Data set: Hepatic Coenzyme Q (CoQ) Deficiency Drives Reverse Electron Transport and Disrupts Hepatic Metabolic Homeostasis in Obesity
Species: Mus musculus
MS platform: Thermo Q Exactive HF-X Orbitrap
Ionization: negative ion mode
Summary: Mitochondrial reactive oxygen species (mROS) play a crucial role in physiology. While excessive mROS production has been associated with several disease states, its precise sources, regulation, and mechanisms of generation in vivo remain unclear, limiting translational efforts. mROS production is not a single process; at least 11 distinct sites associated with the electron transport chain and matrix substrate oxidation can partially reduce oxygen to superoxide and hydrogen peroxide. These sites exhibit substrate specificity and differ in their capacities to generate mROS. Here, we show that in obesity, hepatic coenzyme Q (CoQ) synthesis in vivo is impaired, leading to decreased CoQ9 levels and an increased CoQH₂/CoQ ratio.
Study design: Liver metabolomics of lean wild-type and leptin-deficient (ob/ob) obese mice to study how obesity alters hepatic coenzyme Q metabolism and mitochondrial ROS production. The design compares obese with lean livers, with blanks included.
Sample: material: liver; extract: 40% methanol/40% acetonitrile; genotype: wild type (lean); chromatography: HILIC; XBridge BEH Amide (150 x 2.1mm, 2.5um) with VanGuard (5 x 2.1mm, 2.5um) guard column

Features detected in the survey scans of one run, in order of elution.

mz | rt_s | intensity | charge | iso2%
138.860 | 764 | 4.2e4 | - | -
428.932 | 764 | 3.5e4 | - | -
421.002 | 764 | 3.4e4 | - | -
145.051 | 764 | 3.4e4 | - | -
345.016 | 764 | 2.2e4 | - | -
141.048 | 764 | 1.9e4 | - | -
414.985 | 764 | 1.8e4 | - | -
131.035 | 766 | 6.1e4 | - | -
158.910 | 770 | 1.5e5 | - | -
100.986 | 770 | 1.2e5 | - | -
253.959 | 770 | 2.2e4 | - | -
156.943 | 771 | 4.9e4 | - | -
316.889 | 771 | 4.4e4 | - | -
235.920 | 771 | 4.2e4 | - | -
100.968 | 771 | 4.0e4 | - | -
251.961 | 771 | 3.9e4 | - | -
318.885 | 771 | 3.8e4 | - | -
263.013 | 771 | 3.5e4 | - | -
175.953 | 771 | 3.3e4 | - | -
147.030 | 771 | 3.1e4 | - | -
115.004 | 771 | 3.0e4 | - | -
444.963 | 771 | 2.9e4 | - | -
214.798 | 771 | 2.2e4 | - | -
212.800 | 771 | 2.1e4 | - | -
296.883 | 771 | 2.0e4 | - | -
96.976 | 773 | 2.0e5 | - | -
133.014 | 773 | 1.9e5 | 1 | -
296.937 | 773 | 8.4e4 | - | -
240.908 | 773 | 8.4e4 | - | -
294.942 | 773 | 8.2e4 | - | -
180.941 | 773 | 6.7e4 | - | -
312.898 | 773 | 6.0e4 | - | -
314.894 | 773 | 5.1e4 | - | -
237.916 | 773 | 4.6e4 | - | -
239.911 | 773 | 4.5e4 | - | -
260.952 | 773 | 4.4e4 | - | -
200.986 | 773 | 4.4e4 | - | -
198.991 | 773 | 4.2e4 | - | -
177.949 | 773 | 4.2e4 | - | -
156.997 | 773 | 4.2e4 | - | -
158.993 | 773 | 3.6e4 | - | -
179.945 | 773 | 3.1e4 | - | -
99.972 | 773 | 2.9e4 | - | -
158.939 | 773 | 2.7e4 | - | -
298.933 | 773 | 2.6e4 | - | -
78.966 | 773 | 2.6e4 | - | -
294.887 | 773 | 2.5e4 | - | -
103.004 | 773 | 2.3e4 | - | -
165.041 | 773 | 2.2e4 | - | -
315.927 | 773 | 2.1e4 | - | -
100.969 | 773 | 1.9e4 | - | -
317.922 | 773 | 1.9e4 | - | -
256.922 | 773 | 1.8e4 | - | -
240.871 | 774 | 1.5e5 | - | -
639.100 | 774 | 1.0e5 | 2 | -
237.871 | 774 | 9.7e4 | - | -
238.870 | 774 | 9.5e4 | - | -
234.872 | 774 | 9.3e4 | - | -
239.872 | 774 | 5.7e4 | - | -
236.871 | 774 | 5.5e4 | - | -
242.873 | 774 | 5.4e4 | - | -
162.894 | 774 | 3.8e4 | - | -
159.894 | 774 | 2.5e4 | - | -
156.895 | 774 | 2.4e4 | - | -
160.893 | 774 | 2.4e4 | - | -
140.987 | 776 | 1.8e4 | - | -
78.959 | 778 | 1.7e5 | - | -
101.061 | 778 | 1.6e5 | - | -
200.945 | 778 | 2.1e4 | - | -
118.942 | 778 | 2.0e4 | - | -
99.926 | 779 | 2.1e5 | - | -
273.883 | 779 | 1.4e5 | - | -
350.861 | 779 | 1.0e5 | 1 | 40
196.902 | 779 | 8.4e4 | - | -
273.891 | 779 | 7.9e4 | 1 | -
274.879 | 779 | 7.0e4 | - | -
255.881 | 779 | 4.9e4 | - | -
237.953 | 779 | 3.8e4 | - | -
270.889 | 779 | 3.7e4 | - | -
144.916 | 779 | 3.6e4 | - | -
176.895 | 779 | 3.5e4 | - | -
134.895 | 779 | 2.3e4 | - | -
118.927 | 780 | 8.0e4 | - | -
196.904 | 780 | 6.2e4 | - | -
314.930 | 780 | 4.7e4 | - | -
177.903 | 780 | 2.5e4 | - | -
114.934 | 781 | 1.3e5 | - | -
178.973 | 781 | 9.0e4 | - | -
426.022 | 781 | 4.0e4 | - | -
174.947 | 781 | 3.3e4 | - | -
535.084 | 781 | 3.1e4 | 2 | -
78.959 | 783 | 2.1e5 | - | -
147.947 | 783 | 2.1e5 | - | -
101.061 | 783 | 2.0e5 | - | -
96.976 | 783 | 1.9e5 | - | -
95.980 | 783 | 1.7e5 | - | -
246.981 | 783 | 1.6e5 | 1 | -
270.942 | 783 | 1.3e5 | - | -
82.030 | 783 | 1.2e5 | - | -
155.947 | 783 | 1.2e5 | - | -
179.038 | 783 | 1.0e5 | - | -
256.961 | 783 | 6.6e4 | - | -
197.994 | 783 | 6.0e4 | - | -
328.984 | 783 | 5.7e4 | - | -
173.105 | 783 | 5.0e4 | - | -
505.988 | 783 | 4.8e4 | - | -
282.958 | 783 | 4.6e4 | - | -
259.022 | 783 | 3.5e4 | - | -
260.976 | 783 | 3.4e4 | - | -
276.941 | 783 | 2.8e4 | - | -
178.903 | 783 | 2.8e4 | - | -
410.987 | 783 | 2.5e4 | - | -
358.945 | 783 | 2.3e4 | - | -
126.905 | 783 | 2.3e4 | - | -
94.964 | 783 | 1.8e4 | - | -
434.949 | 783 | 1.8e4 | - | -
121.013 | 783 | 1.8e4 | - | -
417.322 | 783 | 1.8e4 | - | -
191.020 | 784 | 9.2e4 | - | -
156.944 | 784 | 6.5e4 | - | -
178.984 | 784 | 3.6e4 | - | -
286.912 | 786 | 1.9e4 | - | -
121.030 | 789 | 1.6e5 | - | -
144.976 | 789 | 5.8e4 | - | -
182.989 | 789 | 3.5e4 | - | -
278.001 | 789 | 2.5e4 | - | -
192.955 | 789 | 2.1e4 | - | -
114.936 | 789 | 1.9e4 | - | -
134.866 | 790 | 1.5e5 | - | -
162.960 | 790 | 1.4e5 | - | -
310.902 | 790 | 1.3e5 | - | -
228.932 | 790 | 8.0e4 | - | -
286.974 | 790 | 7.4e4 | - | -
310.935 | 790 | 6.0e4 | - | -
352.946 | 790 | 5.0e4 | - | -
221.031 | 790 | 3.5e4 | - | -
370.869 | 790 | 3.0e4 | - | -
257.016 | 790 | 2.9e4 | - | -
334.938 | 790 | 2.5e4 | - | -
173.000 | 790 | 2.1e4 | - | -
221.082 | 790 | 1.8e4 | - | -
101.061 | 791 | 2.0e5 | - | -
95.980 | 791 | 1.7e5 | - | -
100.986 | 791 | 1.7e5 | - | -
114.902 | 791 | 1.6e5 | - | -
304.188 | 791 | 6.5e4 | - | -
230.151 | 791 | 3.1e4 | - | -
238.877 | 791 | 2.9e4 | - | -
368.977 | 791 | 2.6e4 | - | -
141.047 | 791 | 2.2e4 | - | -
203.853 | 791 | 2.2e4 | - | -
94.997 | 791 | 1.8e4 | - | -
100.010 | 791 | 1.8e4 | - | -
135.093 | 791 | 1.8e4 | - | -
220.945 | 795 | 1.9e4 | - | -
173.962 | 795 | 1.7e4 | - | -
172.917 | 797 | 1.9e4 | - | -
101.061 | 798 | 1.8e5 | - | -
121.030 | 798 | 1.5e5 | - | -
159.887 | 798 | 4.2e4 | - | -
176.817 | 798 | 2.2e4 | - | -
176.984 | 800 | 1.3e5 | - | -
158.910 | 800 | 1.2e5 | - | -
336.776 | 800 | 2.6e4 | - | -
181.917 | 800 | 1.9e4 | - | -
154.062 | 801 | 1.8e5 | - | -
251.838 | 801 | 2.8e4 | - | -
96.977 | 803 | 1.3e5 | - | -
225.796 | 803 | 5.7e4 | - | -
254.961 | 803 | 5.1e4 | - | -
392.938 | 803 | 2.2e4 | - | -
180.935 | 804 | 2.7e4 | - | -
172.999 | 805 | 2.2e4 | - | -
141.048 | 805 | 1.8e4 | - | -
294.765 | 809 | 1.8e4 | - | -
114.902 | 811 | 1.8e5 | - | -
95.980 | 811 | 1.7e5 | - | -
158.910 | 811 | 1.3e5 | - | -
82.030 | 811 | 1.1e5 | - | -
134.973 | 811 | 3.9e4 | - | -
96.977 | 812 | 1.0e5 | - | -
198.991 | 812 | 3.6e4 | - | -
96.976 | 814 | 1.2e5 | - | -
229.081 | 818 | 2.8e4 | - | -
267.094 | 818 | 1.8e4 | - | -
227.101 | 819 | 1.9e5 | 1 | -
95.980 | 819 | 1.6e5 | - | -
185.091 | 819 | 6.2e4 | - | -
156.944 | 819 | 5.9e4 | - | -
96.976 | 821 | 1.3e5 | - | -
319.064 | 821 | 2.7e4 | - | -
172.916 | 821 | 1.9e4 | - | -
103.957 | 825 | 9.5e4 | - | -
230.076 | 825 | 2.2e4 | - | -
121.030 | 826 | 1.5e5 | - | -
96.970 | 826 | 1.5e5 | - | -
158.910 | 826 | 1.4e5 | - | -
156.944 | 826 | 5.3e4 | - | -
95.980 | 828 | 1.6e5 | - | -
235.954 | 828 | 6.5e4 | - | -
